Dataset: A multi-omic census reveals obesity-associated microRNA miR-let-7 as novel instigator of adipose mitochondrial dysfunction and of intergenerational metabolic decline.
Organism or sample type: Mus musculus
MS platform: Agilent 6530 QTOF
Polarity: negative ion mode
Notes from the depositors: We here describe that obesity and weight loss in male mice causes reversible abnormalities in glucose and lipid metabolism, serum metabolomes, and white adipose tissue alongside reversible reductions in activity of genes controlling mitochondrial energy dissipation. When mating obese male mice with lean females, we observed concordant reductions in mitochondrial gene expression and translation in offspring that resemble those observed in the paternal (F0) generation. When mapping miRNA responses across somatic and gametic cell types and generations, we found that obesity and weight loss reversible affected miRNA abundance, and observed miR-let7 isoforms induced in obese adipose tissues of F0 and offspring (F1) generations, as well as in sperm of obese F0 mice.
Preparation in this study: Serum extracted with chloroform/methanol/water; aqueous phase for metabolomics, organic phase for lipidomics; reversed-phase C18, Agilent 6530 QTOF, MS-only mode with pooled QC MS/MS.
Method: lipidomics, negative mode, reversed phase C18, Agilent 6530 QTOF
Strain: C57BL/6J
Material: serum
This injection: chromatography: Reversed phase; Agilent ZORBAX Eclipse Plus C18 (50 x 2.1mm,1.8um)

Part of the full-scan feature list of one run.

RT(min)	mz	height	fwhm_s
3.73	693.280	2.4e3	6
3.73	501.242	2.3e3	6
3.73	341.112	2.3e3	23
3.73	397.228	1.4e3	22
3.73	253.036	1.1e3	3
3.74	612.466	2.5e3	9
3.74	533.309	1.8e3	5
3.74	181.072	1.7e3	33
3.74	379.254	1.1e3	5
3.74	659.419	1.1e3	5
3.75	358.998	1.7e3	48
3.75	422.139	1.6e3	16
3.75	253.032	1.3e3	18
3.75	283.039	1.3e3	4
3.75	401.136	1.2e3	19
3.75	311.171	1.2e3	24
3.76	333.281	2.9e3	9
3.77	583.401	1.3e3	7
3.78	209.009	1.4e3	3
3.79	645.509	3.1e3	5
3.79	227.129	1.8e3	4
3.79	415.306	1.7e3	54
3.79	425.299	1.5e3	5
3.79	956.976	1.5e3	199
3.79	300.014	1.1e3	3
3.79	727.510	1.1e3	3
3.80	389.291	2.6e3	251
3.80	792.579	1.8e3	5
3.80	121.034	1.4e3	4
3.80	475.212	1.1e3	36
3.81	778.517	1.8e3	4
3.82	983.013	1.3e3	14
3.82	482.151	1.2e3	11
3.83	101.002	2.0e3	3
3.84	602.467	1.3e3	10
3.84	113.073	2.7e3	22
3.84	673.453	1.2e3	8
3.84	752.472	1.1e3	7
3.85	637.293	1.4e3	5
3.85	300.011	1.3e3	47
3.85	467.276	1.2e3	5
3.86	555.290	2.8e3	6
3.86	855.503	2.8e3	11
3.86	101.003	1.9e3	13
3.87	297.275	1.2e3	4
3.89	151.001	1.6e3	23
3.89	203.030	1.3e3	23
3.90	714.503	2.5e3	6
3.90	633.399	1.1e3	5
3.90	202.031	1.1e3	4
3.91	709.020	1.8e3	76
3.91	217.121	1.7e3	7
3.91	685.392	1.5e3	5
3.91	300.013	1.2e3	3
3.92	606.363	1.6e3	7
3.92	1428.819	1.4e3	5
3.92	401.134	1.3e3	12
3.92	865.499	1.1e3	6
3.92	817.506	1.1e3	13
3.94	627.018	2.6e3	51
3.94	762.509	1.8e3	6
3.94	234.977	1.2e3	4
3.94	738.508	2.6e3	8
3.94	383.318	1.4e3	7
3.94	195.085	1.4e3	13
3.95	359.296	2.4e3	4
3.95	321.000	1.3e3	6
3.96	874.591	2.2e3	5
3.96	269.090	1.2e3	17
3.96	447.265	1.2e3	10
3.96	158.938	1.1e3	15
3.96	715.035	1.1e3	23
3.97	197.051	1.7e3	29
3.97	179.056	1.6e3	4
3.97	225.009	1.6e3	4
3.98	621.002	1.5e3	80
3.98	551.032	2.7e3	52
3.98	956.982	1.1e3	11
4.01	901.545	1.2e3	9
4.01	482.156	1.1e3	7
4.01	869.528	1.1e3	6
4.03	337.230	2.0e3	15
4.04	666.471	2.5e3	7
4.04	655.425	1.7e3	7
4.04	363.250	1.4e3	6
4.04	388.031	1.4e3	71
4.04	763.559	1.4e3	4
4.04	762.542	1.4e3	2
4.05	740.522	2.4e3	7
4.05	761.556	2.3e3	6
4.05	626.482	2.1e3	8
4.05	291.202	1.7e3	5
4.05	456.996	1.4e3	30
4.06	423.142	1.5e3	4
4.06	171.101	1.3e3	4
4.07	1079.527	1.7e3	4
4.07	285.181	1.4e3	17
4.07	1095.494	1.1e3	6
4.08	997.525	2.0e3	5
4.08	253.034	1.3e3	5
4.08	269.093	1.3e3	4
4.08	297.084	1.2e3	12
4.08	1081.697	1.5e3	6
4.08	379.285	1.3e3	10
4.09	431.180	1.1e3	5
4.11	239.097	2.9e3	31
4.11	788.522	2.3e3	8
4.11	401.135	1.8e3	28
4.11	963.523	1.5e3	6
4.11	490.283	1.1e3	39
4.12	423.328	2.9e3	6
4.12	397.228	2.1e3	35
4.12	686.519	1.8e3	6
4.12	294.180	1.2e3	16
4.12	403.120	1.2e3	5
4.12	1016.510	1.1e3	6
4.13	1103.527	3.1e3	6
4.13	101.002	1.8e3	2
4.13	219.007	1.2e3	26
4.13	171.096	1.1e3	6
4.13	174.003	2.5e3	46
4.13	1037.493	2.2e3	5
4.13	1225.741	2.2e3	5
4.13	1119.493	2.1e3	5
4.13	918.611	2.0e3	6
4.13	1015.508	1.8e3	5
4.13	1201.499	1.2e3	6
4.13	772.520	1.1e3	6
4.14	397.332	2.3e3	37
4.14	1185.529	1.5e3	6
4.14	319.232	1.4e3	22
4.14	375.178	1.2e3	6
4.15	376.103	2.6e3	42
4.15	311.299	1.3e3	4
4.16	684.484	1.7e3	7
4.16	311.173	1.5e3	6
4.17	718.545	1.7e3	6
4.17	475.212	1.5e3	19
4.17	819.521	1.3e3	14
4.18	378.101	1.1e3	4
4.18	306.030	1.7e3	8
4.18	269.091	1.5e3	19
4.18	685.517	1.1e3	6
4.19	422.137	2.4e3	40
4.19	217.122	1.6e3	3
4.19	381.232	1.4e3	21
4.19	1005.582	1.3e3	5
4.19	795.519	1.2e3	11
4.20	323.297	2.2e3	6
4.20	942.540	1.9e3	9
4.20	363.250	1.7e3	16
4.20	950.613	1.4e3	6
4.20	221.018	1.1e3	3
4.20	352.218	1.1e3	9
4.21	101.004	2.1e3	6
4.21	423.145	1.7e3	5
4.21	195.085	1.5e3	9
4.21	160.061	1.2e3	34
4.22	809.519	1.3e3	6
4.22	716.523	1.1e3	10
4.23	337.234	1.8e3	5
4.23	422.143	1.9e3	13
4.23	461.360	1.2e3	6
4.23	860.768	1.1e3	6
4.25	113.073	2.8e3	44
4.25	1047.548	2.1e3	6
4.25	155.002	1.4e3	7
4.26	239.097	3.2e3	35
4.26	224.024	2.4e3	3
4.26	195.083	1.2e3	2
4.27	907.536	2.5e3	6
4.27	337.229	1.7e3	5
4.27	890.631	1.7e3	7
4.27	862.549	1.4e3	10
4.27	1129.544	1.4e3	5
4.27	1003.618	1.2e3	8
4.28	225.008	1.8e3	5
4.29	253.031	1.3e3	4
4.29	829.566	1.3e3	6
4.29	588.468	1.3e3	3
4.29	1048.543	1.2e3	4
4.30	1063.687	2.2e3	6
4.30	311.169	1.4e3	31
4.31	613.481	1.7e3	5
4.32	779.585	1.6e3	6
4.32	712.536	1.5e3	6
4.32	777.576	3.0e3	6
4.33	628.497	2.8e3	8
4.33	309.280	1.4e3	7
4.34	983.014	1.2e3	66
4.35	225.011	1.6e3	4
4.35	321.003	1.1e3	18
4.36	233.030	1.5e3	14
4.37	146.975	1.2e3	15
4.37	101.004	2.1e3	20
4.37	160.977	1.3e3	54
4.37	378.103	1.2e3	21
4.37	403.125	1.1e3	9
4.38	499.172	3.2e3	51
4.38	155.001	1.7e3	9
